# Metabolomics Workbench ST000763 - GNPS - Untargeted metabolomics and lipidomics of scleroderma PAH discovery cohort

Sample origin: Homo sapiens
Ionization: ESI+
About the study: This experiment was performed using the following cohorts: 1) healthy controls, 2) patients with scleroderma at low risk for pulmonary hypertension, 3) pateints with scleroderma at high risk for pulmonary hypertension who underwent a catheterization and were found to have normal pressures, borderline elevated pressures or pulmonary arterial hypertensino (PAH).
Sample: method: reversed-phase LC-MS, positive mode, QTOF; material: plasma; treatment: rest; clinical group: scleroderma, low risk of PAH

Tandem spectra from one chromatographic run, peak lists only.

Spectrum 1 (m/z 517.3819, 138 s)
strong (>30%): 461.1848 517.3853
medium (5-30%): 237.1469 405.1203
weak (<5%): 102.1249 215.1417 223.0477 239.1634 271.2028 279.1134 297.1212 303.2288 349.0516 349.0663 350.2035 353.1865

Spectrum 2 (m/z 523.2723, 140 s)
strong (>30%): 523.2698
medium (5-30%): 59.0625 505.4181
weak (<5%): 88.1087 104.1053 109.0796 133.0910 147.0813 184.0713 223.1393 223.1688 235.1439 237.1691 331.1387 403.2084 403.2222 469.3914 487.4026 505.4434 521.6404

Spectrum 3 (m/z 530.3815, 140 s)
strong (>30%): 471.3031 530.3763
medium (5-30%): 379.1869
weak (<5%): 104.1090 119.0852 157.1039 161.0195 177.0886 185.0964 201.0890 245.1162 291.1720 315.1686 319.1650 341.3019 361.1797 363.1878 427.2821

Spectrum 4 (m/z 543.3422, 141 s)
strong (>30%): 543.3448
medium (5-30%): 104.1079 329.2094 506.3582
weak (<5%): 59.0641 89.0615 133.0887 162.9480 240.0979 290.9361 328.2000 330.2027 341.3069 447.2313 459.2159 483.1658 490.4184 513.8049 525.4243 526.4301 526.4561 541.6029

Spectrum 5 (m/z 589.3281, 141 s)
strong (>30%): 589.3265
medium (5-30%): 59.0633
weak (<5%): 487.2831 531.2733 546.3522 547.3563

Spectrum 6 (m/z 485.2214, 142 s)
strong (>30%): 429.1615 485.2220
medium (5-30%): 223.0507 305.2340 335.1797
weak (<5%): 59.0606 141.0705 213.1635 236.1524 241.1998 271.1882 279.1088 279.1236 279.3382 324.3359 373.0978 403.2148

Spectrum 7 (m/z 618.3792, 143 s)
strong (>30%): 88.1128 618.3779
weak (<5%): 337.2345 339.2527 340.2522 531.2730

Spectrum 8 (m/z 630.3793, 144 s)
strong (>30%): 630.3762
medium (5-30%): 100.1133 119.0868 531.2743
weak (<5%): 133.0645 235.1466 263.1287 307.1193 397.2016 411.1833 465.2337 613.4711

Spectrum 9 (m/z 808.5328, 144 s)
strong (>30%): 488.2859 546.3456 546.3695 547.3716 553.2607 626.2936 686.3392 707.4594 748.3998
medium (5-30%): 184.0809 487.2996 547.3546 553.2267 617.1846 704.2458 747.4821 790.4421
weak (<5%): 547.3276

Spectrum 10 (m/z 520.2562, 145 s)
strong (>30%): 321.0296 377.0906 433.1571 503.2351
medium (5-30%): 147.0202 447.1776 503.4153
weak (<5%): 335.1853

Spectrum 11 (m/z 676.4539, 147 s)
strong (>30%): 616.1772 676.4543
medium (5-30%): 184.0733
weak (<5%): 640.4637

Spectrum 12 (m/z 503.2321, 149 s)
strong (>30%): 321.0283 377.0913 503.2326
medium (5-30%): 147.0206 433.1496
weak (<5%): 88.1124 175.0162 241.0629 447.1666

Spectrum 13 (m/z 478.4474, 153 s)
strong (>30%): 88.1121 478.4424

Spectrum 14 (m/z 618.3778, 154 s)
strong (>30%): 88.1135 618.3773
medium (5-30%): 531.2730
weak (<5%): 119.0861 616.3976

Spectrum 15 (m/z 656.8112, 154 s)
strong (>30%): 581.2395 637.3032 639.3096 640.3131 656.8083
medium (5-30%): 525.1808 527.1832 582.2476 583.2490 584.2531 638.3074 654.3300
weak (<5%): 337.0219 393.0847 526.1866 648.2910

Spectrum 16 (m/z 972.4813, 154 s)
strong (>30%): 637.3038 654.3304
medium (5-30%): 581.2421 638.3080 972.4797
weak (<5%): 655.3350

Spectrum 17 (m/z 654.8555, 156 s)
strong (>30%): 637.3036 638.3070
medium (5-30%): 525.1801 526.1835 581.2417 582.2452
weak (<5%): 337.0241 393.0862

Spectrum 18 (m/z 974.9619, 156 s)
strong (>30%): 637.3049 659.2860 974.9570
medium (5-30%): 581.2424 638.3066 639.3109 654.3295 660.2881
weak (<5%): 640.3167 655.3389 966.4434

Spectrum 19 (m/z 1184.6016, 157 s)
strong (>30%): 531.2728 1184.5956
medium (5-30%): 397.2003 548.2983 637.3033

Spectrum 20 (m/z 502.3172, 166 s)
strong (>30%): 502.3150
medium (5-30%): 88.1135 485.3472
weak (<5%): 369.3603

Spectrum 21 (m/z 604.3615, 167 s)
strong (>30%): 604.3652
medium (5-30%): 74.0984 531.2723
weak (<5%): 88.1146 119.0858 184.0717 263.1315 323.2760 324.2832 397.2073 411.1824 517.2777 544.3867 569.4307 586.4719 587.4776

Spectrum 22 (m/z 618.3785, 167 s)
strong (>30%): 88.1136 618.3788
medium (5-30%): 531.2764

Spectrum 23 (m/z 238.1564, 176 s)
strong (>30%): 238.1551
medium (5-30%): 84.0817 88.1136 95.0257 112.0528 137.0427 154.1011 155.0780 196.1051 196.1430 221.1545
weak (<5%): 83.0525 98.9771 111.0499 126.0653 127.0840 151.0779 154.0624 154.0765 156.1410 178.0153 179.0808

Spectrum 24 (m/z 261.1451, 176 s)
strong (>30%): 98.9753 141.0075 159.0310 201.0618
medium (5-30%): 99.9794 140.0025 158.9940 160.0004 160.0369 184.0971 201.0278 219.1195 244.1320

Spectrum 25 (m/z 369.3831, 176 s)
strong (>30%): 324.3241 369.3857
weak (<5%): 88.1180 282.1855

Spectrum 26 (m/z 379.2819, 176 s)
strong (>30%): 379.2793
medium (5-30%): 214.9552 258.9526 279.0947 280.0948 296.1603 319.0092 337.2098
weak (<5%): 84.0825 135.1197 172.9458 183.1188 196.9393 208.1080 212.2124 247.2469 252.1434 257.0032 292.1637 296.1821 344.2400 361.3390

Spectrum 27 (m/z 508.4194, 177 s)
strong (>30%): 508.4212
medium (5-30%): 88.1135 89.0611 133.0880 177.1132
weak (<5%): 59.0643 151.1004 265.1603 315.2811 421.2537 455.3766 473.3990 490.3693 491.2870 491.4012

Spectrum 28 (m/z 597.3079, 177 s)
strong (>30%): 281.2516 455.1385 537.2809 561.4907 562.4893 597.3087
medium (5-30%): 59.0629 219.1721 263.2369 269.1385 299.2552 317.2713 403.1964 403.2188 403.3583 404.3564 544.3676 544.4847 579.4429 579.4974 580.3779 580.4938

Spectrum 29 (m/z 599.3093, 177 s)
strong (>30%): 531.2731 599.3116
medium (5-30%): 69.0458 119.0862 263.1259 307.1220 397.1915 397.2057 539.2856 581.4474
weak (<5%): 133.0662 364.1905 411.1834 539.3165 546.5068 558.3568 564.4750 564.5237

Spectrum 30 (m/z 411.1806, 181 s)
strong (>30%): 59.0620 88.1125 133.0624 310.1572 310.1771 394.2893
medium (5-30%): 127.0800 200.1362 393.2922 394.3342

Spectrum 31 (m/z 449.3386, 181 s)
strong (>30%): 59.0629 449.3361
weak (<5%): 88.1139 102.1296 243.0208 389.3402 413.3290

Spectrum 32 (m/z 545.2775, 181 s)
strong (>30%): 229.0026 435.1696 545.2811
medium (5-30%): 183.0422 379.1073
weak (<5%): 165.0311

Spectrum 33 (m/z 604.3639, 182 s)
strong (>30%): 587.3230 604.3680
medium (5-30%): 74.0991 88.1126 323.2744 435.1668 531.2776
weak (<5%): 102.1289 214.1537 324.2725 463.3454 531.2542 541.3957 544.2072 545.2811 602.4355

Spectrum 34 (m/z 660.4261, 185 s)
strong (>30%): 660.4277
medium (5-30%): 88.1124
weak (<5%): 199.0204 315.2357 316.1871 316.2414 387.2448 455.3650 483.3589 556.2241 573.3307 599.3704 599.4420 600.3806 624.4625 624.5030 625.4702 625.5016 643.4529 643.4825

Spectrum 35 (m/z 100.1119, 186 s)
strong (>30%): 55.0573 83.0881 100.1149
medium (5-30%): 53.0436

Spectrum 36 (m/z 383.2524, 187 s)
strong (>30%): 323.2258 383.2543

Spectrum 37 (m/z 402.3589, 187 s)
strong (>30%): 402.3571
medium (5-30%): 174.1488 269.2432 367.3238
weak (<5%): 88.1108 93.0646 95.0879 98.0993 116.1100 123.1143 149.1298 156.1342 267.2635 319.1505 324.2286 324.2417 384.3148 385.1591 385.2069 385.2967 385.3051 385.3226

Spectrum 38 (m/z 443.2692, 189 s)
strong (>30%): 323.2259
medium (5-30%): 309.2106 383.2474 383.2813

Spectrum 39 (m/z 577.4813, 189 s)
strong (>30%): 559.4730 577.4767
medium (5-30%): 405.3739
weak (<5%): 119.0846 173.1296 265.2150 279.2312 391.3658 419.3988 435.3493 449.3620 477.3944 513.4771 523.4451 541.4584

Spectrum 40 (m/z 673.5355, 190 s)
strong (>30%): 329.2424 673.5342
medium (5-30%): 367.2808 389.2672
weak (<5%): 613.4995

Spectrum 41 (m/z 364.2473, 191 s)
strong (>30%): 323.2262 329.2963 347.3080
medium (5-30%): 253.2536 254.2558 255.2587 327.2922
weak (<5%): 273.2707 328.2903

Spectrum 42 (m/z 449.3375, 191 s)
strong (>30%): 59.0630 367.2818 449.3376
medium (5-30%): 104.9938 315.2303 389.2563 432.3394
weak (<5%): 393.0616 414.3344

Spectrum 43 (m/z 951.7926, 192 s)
strong (>30%): 667.5170
medium (5-30%): 607.4944 891.7675 951.7874
weak (<5%): 309.2116 323.2268

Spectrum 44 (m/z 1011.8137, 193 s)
strong (>30%): 667.5177 1011.8096
medium (5-30%): 727.5380
weak (<5%): 309.2085 951.7056 951.7919

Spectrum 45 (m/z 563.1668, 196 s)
strong (>30%): 563.1727
medium (5-30%): 117.0105 533.1602 545.4921
weak (<5%): 88.1133 143.1550 173.0797 281.0317 323.2268 383.2481 443.1788 443.2679 481.2129 503.1917 503.2233 503.2736 503.3183 527.4858 546.2922

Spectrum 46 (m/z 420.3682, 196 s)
strong (>30%): 420.3663
medium (5-30%): 89.0613 171.1368 177.1132 221.1414 313.0085 325.0487 338.1978 385.3171 403.2370 403.3425
weak (<5%): 57.0746 131.0691 149.0249 150.0219 205.1378 276.1685 281.0138 297.0037 337.1833 379.2385 385.3483

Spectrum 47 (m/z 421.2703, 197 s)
strong (>30%): 169.0247 421.2690
medium (5-30%): 113.0003
weak (<5%): 89.0600 143.1530 257.0025 321.1474 326.0411 338.2099

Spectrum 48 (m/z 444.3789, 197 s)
strong (>30%): 444.3825
medium (5-30%): 59.0640 74.0979 315.1806 323.2275 324.2238 381.3734 409.3695 427.3025 427.3683
weak (<5%): 88.1122 89.0608 100.1171 102.1261 185.1184 199.0668 233.1890 367.3290 384.2469 384.2640 399.2455 409.2727

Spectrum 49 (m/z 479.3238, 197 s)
strong (>30%): 88.1134
medium (5-30%): 89.1164 479.3231
weak (<5%): 59.0628

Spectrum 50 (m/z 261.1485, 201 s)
strong (>30%): 98.9771
medium (5-30%): 54.9929 88.1121 99.9775 140.0069 141.0025 158.9953 159.0371 159.9051 159.9986 160.0384 176.0293 200.0612 201.0340 201.0639 202.1327
weak (<5%): 159.0241

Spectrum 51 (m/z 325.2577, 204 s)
strong (>30%): 88.1130 208.1699 238.1525 284.2951 307.2961 308.2614
medium (5-30%): 127.0863 128.9553 143.1565 180.1738 182.1410 197.1213 224.1104 224.1785 226.1869 238.1735 242.1499 242.1861 265.1324 280.9879 283.1771 290.1537

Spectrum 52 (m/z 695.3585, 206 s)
strong (>30%): 580.5366 695.3615
weak (<5%): 59.0628 579.5516 635.3977 635.4492 637.3417 637.4225

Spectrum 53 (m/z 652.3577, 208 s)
strong (>30%): 652.3505
medium (5-30%): 88.1128
weak (<5%): 261.1091 262.1167 414.2701 530.0917 548.2780 589.3785 589.5190 590.6710 592.3747 635.2808 635.3046 635.3876

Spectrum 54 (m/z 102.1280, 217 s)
strong (>30%): 60.0481 60.0846 102.1294
weak (<5%): 58.0688

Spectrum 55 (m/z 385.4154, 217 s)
strong (>30%): 88.1132
medium (5-30%): 88.0799 385.4172
weak (<5%): 298.2110 367.3394

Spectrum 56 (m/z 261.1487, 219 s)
strong (>30%): 98.9748 99.9784 140.0031 159.0353 200.9441
medium (5-30%): 88.1091 141.0055 158.9996 159.9662 160.0054 160.0333 160.0387 200.0557 200.0667 201.0619 201.0744 220.0926

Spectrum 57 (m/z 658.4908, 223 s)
strong (>30%): 658.4877
medium (5-30%): 177.0905
weak (<5%): 133.0652 133.0894 268.1842 459.2604 598.4215 622.4335 656.3728 656.4081

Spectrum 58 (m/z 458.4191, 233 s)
strong (>30%): 88.1135 398.3019 458.4170
weak (<5%): 133.0839 286.1684

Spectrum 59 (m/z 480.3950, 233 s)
strong (>30%): 88.1130 89.1169 480.3954
medium (5-30%): 329.2709 445.3701
weak (<5%): 90.1204 463.1312

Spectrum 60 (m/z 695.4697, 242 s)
strong (>30%): 219.1744 580.5386
medium (5-30%): 489.1785 678.4416 695.4784
weak (<5%): 242.1157 678.5158
